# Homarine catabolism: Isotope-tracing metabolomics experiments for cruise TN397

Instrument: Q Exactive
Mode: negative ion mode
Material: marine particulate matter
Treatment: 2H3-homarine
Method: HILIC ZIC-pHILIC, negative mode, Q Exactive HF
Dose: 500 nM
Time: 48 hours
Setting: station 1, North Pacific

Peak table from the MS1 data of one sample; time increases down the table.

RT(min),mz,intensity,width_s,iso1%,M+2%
9.41,61.0368,3.9e4,19,-,-
9.44,123.0553,1.2e5,36,-,-
9.44,96.0556,8.3e4,18,-,-
9.47,471.9432,4.0e4,30,-,-
9.49,248.0535,2.8e5,126,12,-
9.53,114.0549,5.3e4,15,-,-
9.53,61.0050,4.1e4,7,-,-
9.55,128.8911,4.6e5,8,-,-
9.55,80.9156,4.2e5,6,-,-
9.55,139.9371,4.9e4,18,-,-
9.55,110.0429,4.2e4,41,-,-
9.56,96.9209,7.9e4,27,-,-
9.58,105.0447,1.6e5,11,-,-
9.58,174.0246,4.1e4,20,-,-
9.59,108.9363,4.1e4,22,-,-
9.59,108.9008,4.0e4,93,-,-
9.61,116.0342,4.1e4,22,-,-
9.62,61.0006,2.0e5,31,-,-
9.62,214.0808,5.3e4,10,-,-
9.65,128.8911,4.7e5,6,-,-
9.67,194.8034,4.2e4,27,-,-
9.70,89.9685,2.2e5,20,10,-
9.70,144.8687,9.1e4,53,-,-
9.73,244.0826,1.3e5,12,-,-
9.73,187.0971,7.9e4,10,-,-
9.78,132.0557,4.5e5,6,-,-
9.78,143.0353,3.8e4,30,-,-
9.82,74.9390,3.5e5,28,-,-
9.85,87.9714,3.9e5,22,-,-
9.85,61.9981,4.0e4,32,-,-
9.87,115.0291,4.3e4,42,-,-
9.88,97.9719,1.6e5,43,-,-
9.88,123.9482,1.2e5,21,-,-
9.88,105.0181,8.4e4,13,-,-
9.88,96.9844,4.0e4,10,-,-
9.90,187.0619,6.0e4,8,-,-
9.92,133.0397,6.8e4,36,-,-
9.92,480.9090,5.8e4,18,-,-
9.93,131.0007,4.3e4,43,-,-
9.96,66.0085,3.3e5,6,-,-
9.96,122.0349,2.5e5,49,-,-
9.96,179.0566,7.1e4,9,-,-
9.96,178.0616,4.7e4,12,-,-
9.96,117.0197,4.5e4,12,-,-
9.96,126.0298,4.5e4,18,-,-
9.96,132.0193,3.9e4,36,-,-
9.98,162.0955,1.3e5,9,-,-
10.01,126.9025,7.5e4,54,-,-
10.04,61.0166,2.7e5,4,-,-
10.04,61.0018,8.2e4,5,-,-
10.04,96.9209,6.6e4,23,-,-
10.05,132.0556,4.5e5,9,-,-
10.05,97.0183,4.5e4,9,-,-
10.05,155.0354,4.0e4,23,-,-
10.07,61.0174,1.8e5,9,-,-
10.07,289.0697,9.9e4,12,-,-
10.08,99.0186,7.6e4,6,-,-
10.10,110.9249,2.5e5,55,-,-
10.12,107.0432,2.6e5,18,-,-
10.15,96.9209,6.5e4,12,-,-
10.16,80.0242,9.5e4,31,-,-
10.19,179.0566,5.5e4,4,-,-
10.21,91.0290,3.3e5,28,-,-
10.21,99.0187,9.8e4,12,-,-
10.26,154.0170,1.0e5,18,-,-
10.26,173.0923,3.9e4,11,-,-
10.27,92.0242,4.1e5,22,7,-
10.27,61.0014,8.8e4,11,-,-
10.33,92.9268,5.0e5,9,-,-
10.33,61.0168,1.5e5,5,-,-
10.35,250.0487,6.8e4,91,-,-
10.36,96.9208,7.0e4,6,-,-
10.36,730.0033,4.9e4,10,-,-
10.41,123.9482,2.2e5,33,-,-
10.41,409.9860,1.3e5,27,-,-
10.41,696.6640,4.5e4,19,-,-
10.43,99.0187,7.3e4,8,-,-
10.46,167.0202,1.6e5,13,-,-
10.46,410.9847,6.1e4,27,-,-
10.46,513.9957,5.5e4,17,-,-
10.46,694.0013,4.7e4,21,-,-
10.47,245.0431,2.2e5,8,-,-
10.47,307.1037,5.8e4,23,-,-
10.47,352.9888,3.9e4,22,-,-
10.49,61.0174,1.1e5,7,-,-
10.49,99.0187,7.2e4,5,-,-
10.49,622.9974,6.8e4,16,-,-
10.49,116.0009,4.6e4,35,-,-
10.50,106.9216,1.9e5,33,-,-
10.50,135.0287,1.1e5,15,-,-
10.50,461.9910,8.2e4,27,-,-
10.50,381.4876,6.6e4,20,-,-
10.50,599.4920,4.3e4,26,-,-
10.50,302.9810,4.0e4,21,-,-
10.50,499.6560,4.0e4,27,-,-
10.52,163.0795,4.9e5,10,9,-
10.52,490.4894,7.5e4,19,-,-
10.52,110.9157,6.8e4,31,-,-
10.52,544.4914,4.7e4,23,-,-
10.55,277.0929,1.6e5,14,14,-
10.55,357.9815,8.6e4,23,-,-
10.55,383.4844,8.5e4,12,-,-
10.55,145.0688,6.9e4,10,-,-
10.55,438.4851,5.2e4,7,-,-
10.55,146.9660,5.0e4,24,-,-
10.55,203.0558,4.7e4,18,-,-
10.55,119.0894,4.6e4,8,-,-
10.55,498.9911,4.3e4,18,-,-
10.57,197.9726,4.3e5,44,-,-
10.57,301.9826,2.6e5,32,-,-
10.57,411.9831,9.8e4,28,-,-
10.57,489.4912,6.9e4,19,-,-
10.57,597.4945,6.5e4,20,-,-
10.57,838.6719,6.2e4,6,-,-
10.57,595.4973,5.8e4,13,-,-
10.57,332.4785,4.4e4,29,-,-
10.57,625.9929,4.4e4,23,-,-
10.58,144.9690,3.7e5,38,-,-
10.58,125.9453,2.8e5,37,-,-
10.58,123.9482,2.7e5,12,-,-
10.58,462.9896,2.4e5,21,37,75
10.58,356.9829,2.1e5,25,-,-
10.58,354.9859,2.1e5,27,-,-
10.58,246.9821,1.7e5,32,-,-
10.58,330.4813,1.5e5,33,-,-
10.58,460.9925,1.4e5,32,-,-
10.58,328.4843,1.4e5,27,-,-
10.58,199.9696,1.1e5,33,-,-
10.58,305.9767,1.0e5,31,-,-
10.58,382.4859,9.9e4,12,-,-
10.58,517.9898,9.1e4,27,-,-
10.58,127.9423,8.5e4,32,-,-
10.58,596.4957,8.1e4,13,-,-
10.58,437.4865,7.9e4,6,-,-
10.58,623.9965,7.9e4,19,-,-
10.58,327.4858,7.3e4,25,-,-
10.58,252.9734,6.4e4,30,-,-
10.58,621.9987,5.9e4,27,-,-
10.58,384.4831,5.5e4,6,-,-
10.58,491.4884,5.4e4,29,-,-
10.58,498.3253,5.3e4,6,-,-
10.58,543.4927,5.3e4,16,-,-
10.58,695.3331,5.3e4,18,-,-
10.58,594.4990,4.6e4,16,-,-
10.58,732.0001,4.3e4,5,-,-
10.58,434.4905,4.2e4,23,-,-
10.58,405.9924,4.0e4,28,-,-
10.58,458.9956,3.9e4,18,-,-
10.60,108.9186,2.1e5,39,-,-
10.60,329.4827,1.9e5,21,-,-
10.60,407.9890,1.1e5,21,-,-
10.60,331.4799,1.0e5,18,-,-
10.60,408.9876,8.1e4,19,-,-
10.60,838.0052,7.1e4,15,68,-
10.60,598.4931,6.2e4,8,-,-
10.60,466.9835,6.0e4,29,-,-
10.60,353.9874,5.1e4,27,-,-
10.60,695.9991,5.0e4,18,-,-
10.60,568.9956,4.7e4,19,-,-
10.60,514.9941,4.3e4,30,-,-
10.60,542.4945,4.2e4,18,-,-
10.61,91.9655,1.2e5,36,-,-
10.61,515.9925,1.0e5,26,-,-
10.61,358.9801,9.0e4,17,-,-
10.61,436.4877,8.7e4,19,-,-
10.61,516.9908,7.6e4,7,-,-
10.61,488.4925,6.6e4,24,-,-
10.61,569.9941,5.5e4,6,-,-
10.61,694.6672,5.0e4,13,-,-
10.63,303.9797,2.4e5,33,-,-
10.63,250.9763,1.6e5,32,-,-
10.63,299.9855,1.3e5,33,-,-
10.63,355.9844,1.3e5,30,-,-
10.63,435.4893,7.4e4,8,-,-
10.63,624.9946,6.6e4,20,-,-
10.63,465.9844,5.6e4,10,-,-
10.63,570.9931,5.3e4,19,-,-
10.63,785.0034,4.8e4,8,-,-
10.66,126.9024,9.7e4,38,-,-
10.69,146.8658,1.5e5,45,-,-
10.69,128.8996,9.1e4,14,-,-
10.69,96.9209,6.6e4,21,-,-
10.69,97.0183,4.6e4,15,-,-
10.69,186.0433,4.3e4,9,-,-
10.69,96.9509,3.8e4,13,-,-
10.70,133.0509,3.4e5,9,-,-
10.70,112.9220,3.1e5,39,16,30
10.70,305.0880,1.2e5,14,-,-
10.70,174.0770,8.0e4,15,-,-
10.70,179.0565,6.3e4,16,-,-
10.70,155.0353,5.2e4,6,-,-
10.70,146.0543,5.2e4,20,-,-
10.70,228.0887,3.9e4,7,-,-
10.72,92.0242,5.3e5,9,-,-
10.72,110.9249,4.5e5,32,-,-
10.72,126.9025,1.2e5,6,-,-
10.72,118.0499,1.1e5,11,-,-
10.73,65.9973,1.9e5,20,-,-
10.75,94.9239,3.7e5,19,-,-
10.75,134.8825,2.3e5,6,-,-
10.75,144.8687,1.5e5,51,-,-
10.75,330.9190,1.0e5,4,-,-
10.75,111.9257,7.8e4,13,-,-
10.75,120.0192,6.5e4,23,-,-
10.75,189.0878,4.7e4,6,-,-
10.77,157.9073,5.4e5,4,-,-
10.77,159.0668,2.4e5,20,-,-
10.77,289.0699,2.0e5,7,-,-
10.77,108.9363,8.6e4,10,-,-
10.77,140.0456,7.8e4,31,-,-
10.77,312.9085,7.6e4,3,-,-
10.77,107.0369,5.6e4,12,-,-
10.77,213.0890,5.5e4,7,-,-
10.77,291.0666,5.3e4,7,-,-
10.77,135.8938,4.5e4,6,-,-
10.77,242.1039,4.5e4,9,-,-
10.78,134.8936,3.6e5,9,-,-
10.78,257.9391,2.7e5,5,-,-
10.78,92.9588,2.3e5,13,-,-
10.78,182.9294,1.8e5,3,-,-
10.78,159.9046,1.4e5,4,-,-
10.78,136.8906,1.2e5,8,-,-
10.78,209.9338,1.2e5,11,-,-
10.78,259.9361,1.1e5,6,-,-
10.78,286.9121,1.1e5,14,-,-
10.78,190.0728,7.4e4,19,-,-
10.78,253.0929,7.3e4,7,-,-
10.78,211.9309,6.3e4,11,-,-
10.78,94.0035,6.2e4,10,-,-
10.78,132.8668,6.0e4,9,-,-
10.78,151.0616,4.7e4,13,-,-
10.78,79.9562,4.6e4,7,-,-
10.78,188.0573,4.6e4,10,-,-
10.80,210.9313,5.2e5,14,-,-
10.80,130.0400,3.2e5,23,-,-
10.80,94.9559,8.5e4,9,-,-
10.80,245.0432,5.9e4,8,-,-
10.80,169.8332,4.8e4,16,-,-
10.81,82.0399,4.9e5,25,-,-
10.81,122.0349,3.2e5,14,-,-
10.81,135.9441,2.8e5,43,-,-
10.81,157.0511,2.8e5,21,-,-
10.81,147.0666,2.3e5,20,-,-
10.81,137.9396,1.2e5,26,-,-
10.81,133.0397,1.1e5,9,-,-
10.81,184.0621,7.9e4,16,-,-
10.81,219.0452,7.3e4,9,-,-
10.81,158.0714,7.0e4,11,-,-
10.81,210.0782,6.8e4,7,-,-
10.81,165.0774,6.5e4,21,-,-
10.81,213.0883,6.4e4,6,-,-
10.81,115.0291,6.4e4,14,-,-
10.81,200.0937,6.3e4,19,-,-
10.81,174.0665,6.2e4,29,-,-
10.81,156.0559,6.1e4,19,-,-
10.81,142.0401,5.7e4,11,-,-
10.81,150.0299,5.6e4,17,-,-
10.81,169.0512,5.3e4,8,-,-
10.81,167.8359,5.2e4,11,-,-
10.81,203.0932,5.2e4,9,-,-
10.81,148.0619,4.5e4,14,-,-
10.81,151.0505,4.0e4,20,-,-
10.81,126.0021,3.9e4,10,-,-
10.81,149.0541,3.8e4,7,-,-
10.83,217.0481,1.7e5,9,-,-
10.83,181.0711,1.0e5,10,-,-
10.83,74.9607,6.6e4,29,-,-
10.83,183.0670,5.5e4,18,-,-
10.84,185.0826,5.1e4,12,-,-
10.86,61.0012,3.1e5,10,-,-
10.86,135.0666,7.1e4,27,-,-
10.87,214.0803,7.5e4,17,-,-
10.87,100.9699,6.2e4,23,-,-
10.89,61.0051,7.7e4,13,-,-
10.89,215.0094,3.9e4,10,-,-
10.90,107.0369,4.8e4,4,-,-
10.92,122.0348,2.6e5,8,-,-
10.92,171.1383,4.6e4,12,-,-
10.93,120.0556,3.7e5,28,-,-
10.93,288.9091,5.8e4,16,-,-
10.93,98.0348,5.3e4,18,-,-
10.93,172.9761,4.9e4,11,-,-
10.93,239.1059,4.0e4,29,-,-
10.95,108.0385,6.3e4,34,-,-
10.95,201.0776,6.3e4,52,-,-
10.95,82.9598,5.6e4,12,-,-
10.97,90.9702,5.3e5,15,-,-
10.97,133.9841,5.4e4,15,-,-
10.97,196.0626,4.6e4,11,-,-
10.98,165.0399,7.6e4,16,-,-
10.98,154.0613,6.2e4,24,-,-
10.98,168.0493,3.9e4,9,-,-
10.98,156.9426,3.8e4,11,-,-
11.00,228.0696,4.9e4,26,-,-
11.00,135.0441,4.1e4,11,-,-
11.01,91.0389,4.7e4,38,-,-
11.01,205.0716,4.3e4,12,-,-
11.03,95.9749,2.5e5,17,-,-
11.03,132.9833,1.7e5,12,-,-
11.03,73.0157,4.6e4,6,-,-
11.04,95.0239,2.5e5,32,-,-
11.04,92.9587,1.4e5,14,-,-
11.04,321.0495,5.1e4,14,-,-
11.04,129.0295,4.6e4,29,-,-
11.06,66.0085,2.5e5,10,-,-
11.06,125.0346,1.4e5,9,-,-
11.06,187.0616,9.6e4,31,-,-
11.06,135.0554,8.3e4,26,-,-
11.06,160.0621,7.8e4,5,-,-
11.06,137.0459,6.9e4,17,-,-
11.06,61.0368,6.3e4,19,-,-
11.06,84.0272,6.0e4,29,-,-
11.06,164.0822,4.8e4,11,-,-
11.06,93.0193,4.6e4,16,-,-
11.07,145.0134,6.5e4,11,-,-
11.07,174.9540,5.8e4,21,-,-
11.09,148.9609,8.9e4,13,-,-
11.09,130.0217,7.5e4,11,-,-
11.09,117.0910,5.3e4,35,-,-
11.09,116.0788,4.6e4,12,-,-
11.11,61.0016,2.6e5,3,-,-
11.12,122.0349,3.1e5,11,-,-
11.12,171.1383,4.8e4,14,-,-
11.14,85.0283,3.4e5,14,-,-
11.15,185.0824,4.2e4,14,-,-
11.17,107.0370,4.4e4,5,-,-
11.18,147.0297,3.9e4,16,-,-
11.20,441.0377,1.6e5,8,-,-
11.20,193.0136,6.5e4,10,-,-
11.20,280.1039,5.8e4,9,-,-
11.20,178.0364,4.5e4,9,-,-
11.20,329.0344,4.1e4,8,-,-
11.22,289.0543,1.2e5,9,-,-
11.23,535.1516,3.1e5,7,20,-
11.23,143.1068,1.4e5,30,-,-
11.23,269.0848,7.6e4,8,-,-
11.23,170.9961,6.8e4,83,-,-
11.23,135.9699,5.9e4,31,-,-
11.25,289.0416,1.8e5,10,-,-
11.25,76.0028,1.1e5,10,-,-
11.25,80.0106,6.4e4,29,-,-
11.25,143.0343,5.3e4,24,-,-
11.25,331.1149,4.7e4,10,-,-
11.26,136.0506,5.2e5,31,-,-
11.26,131.0353,4.7e5,8,-,-
11.26,118.0399,3.5e5,8,-,-
11.26,122.0348,3.4e5,4,-,-
11.26,90.0086,2.8e5,8,-,-
11.26,99.0188,2.5e5,17,-,-
11.26,173.0825,2.1e5,4,-,-
11.26,146.0714,1.9e5,10,-,-
11.26,177.0775,1.8e5,7,-,-
11.26,108.0556,1.7e5,6,-,-
11.26,116.0243,1.4e5,6,-,-
11.26,190.0728,1.4e5,3,-,-
11.26,172.0621,1.3e5,10,-,-
11.26,160.0508,1.2e5,19,-,-
11.26,135.0554,1.1e5,8,-,-
11.26,187.0618,1.0e5,7,-,-
11.26,164.0457,9.8e4,10,-,-
11.26,161.0825,9.0e4,9,-,-
11.26,160.0620,9.0e4,3,-,-
11.26,94.0035,8.3e4,17,-,-
11.26,200.0937,7.4e4,9,-,-
11.26,150.0300,7.4e4,35,-,-
11.26,191.0562,7.1e4,7,-,-
11.26,158.0714,7.0e4,5,-,-
11.26,312.1303,5.3e4,9,-,-
11.26,210.0780,5.2e4,7,-,-
11.26,151.0616,4.8e4,7,-,-
11.26,237.0613,4.8e4,10,-,-
11.26,99.0440,4.6e4,8,-,-
11.26,168.0493,4.0e4,14,-,-
11.28,202.0728,1.1e5,7,-,-
11.28,119.0604,9.4e4,12,-,-
11.28,98.0348,7.9e4,8,-,-
11.28,183.0669,7.1e4,6,-,-
11.28,156.0559,6.9e4,17,-,-
11.28,164.0821,6.7e4,7,-,-
11.28,193.0727,5.9e4,13,-,-
11.30,195.0505,9.3e4,18,-,-
11.31,61.9981,1.1e5,35,-,-
11.31,185.0411,4.5e4,11,-,-
11.33,122.0347,2.7e5,6,-,-
11.33,127.0502,1.6e5,9,-,-
11.33,128.0343,1.0e5,10,-,-
11.33,131.0452,8.0e4,10,-,-
11.33,169.0511,5.4e4,5,-,-
11.33,196.0624,5.1e4,7,-,-
11.33,167.0429,4.2e4,7,-,-
11.34,173.0449,3.1e5,9,-,-
11.34,88.0392,1.1e5,9,-,-
11.34,199.1700,4.6e4,7,-,-
11.34,113.0233,4.4e4,23,-,-
11.36,61.0010,4.2e5,11,-,-
11.36,205.1593,5.6e4,23,-,-
11.37,213.0735,7.9e4,7,-,-
11.39,138.0187,1.2e5,82,-,-
11.39,215.0094,4.1e4,19,-,-
11.43,219.0507,9.8e4,8,-,-
